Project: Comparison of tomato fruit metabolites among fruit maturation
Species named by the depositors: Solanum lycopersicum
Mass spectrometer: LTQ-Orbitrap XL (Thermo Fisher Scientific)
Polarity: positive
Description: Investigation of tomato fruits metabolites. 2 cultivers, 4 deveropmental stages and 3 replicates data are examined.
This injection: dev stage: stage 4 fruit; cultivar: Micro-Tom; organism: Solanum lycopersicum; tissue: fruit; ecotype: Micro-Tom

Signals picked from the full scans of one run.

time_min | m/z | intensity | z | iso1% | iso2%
18.41 | 320.186 | 4.4e4 | - | - | -
18.41 | 533.775 | 3.7e4 | - | - | -
18.45 | 614.310 | 1.8e5 | 2 | 53 | -
18.45 | 754.437 | 9.1e4 | 1 | 51 | -
18.45 | 916.490 | 5.7e4 | - | - | -
18.45 | 358.205 | 4.8e4 | - | - | -
18.45 | 592.384 | 4.4e4 | - | - | -
18.45 | 490.228 | 3.4e4 | - | - | -
18.48 | 934.501 | 6.9e4 | 1 | 47 | -
18.51 | 657.328 | 4.3e4 | - | - | -
18.54 | 619.208 | 2.0e5 | 1 | 25 | -
18.54 | 646.798 | 2.0e5 | 2 | 60 | -
18.54 | 442.180 | 1.8e5 | 3 | 70 | -
18.54 | 634.395 | 1.7e5 | 1 | 29 | -
18.54 | 141.179 | 1.6e5 | - | - | -
18.54 | 259.081 | 9.8e4 | - | - | -
18.54 | 141.291 | 9.4e4 | - | - | -
18.54 | 685.769 | 9.3e4 | 2 | 65 | -
18.54 | 115.039 | 8.7e4 | - | - | -
18.54 | 654.785 | 8.5e4 | 2 | 51 | -
18.54 | 647.786 | 6.8e4 | 2 | 71 | -
18.54 | 496.877 | 6.7e4 | 3 | 95 | -
18.54 | 327.319 | 5.2e4 | - | - | -
18.54 | 644.279 | 4.6e4 | 2 | 63 | -
18.54 | 502.201 | 3.7e4 | - | - | -
18.54 | 161.206 | 3.4e4 | - | - | -
18.56 | 657.789 | 2.8e5 | 2 | 59 | -
18.56 | 487.166 | 1.9e5 | 1 | 22 | -
18.56 | 847.407 | 1.8e5 | 3 | 114 | -
18.56 | 677.783 | 1.6e5 | 2 | 63 | -
18.56 | 488.759 | 1.5e5 | 2 | 50 | -
18.56 | 569.786 | 1.5e5 | 2 | 64 | -
18.56 | 853.082 | 1.5e5 | 3 | 157 | -
18.56 | 473.754 | 1.5e5 | 2 | 47 | -
18.56 | 670.788 | 1.5e5 | 2 | 54 | -
18.56 | 1108.554 | 1.2e5 | 1 | 53 | -
18.56 | 554.288 | 1.1e5 | - | - | -
18.56 | 1279.121 | 9.9e4 | 2 | 96 | -
18.56 | 737.818 | 7.8e4 | 2 | 96 | -
18.56 | 431.530 | 6.8e4 | 3 | 62 | -
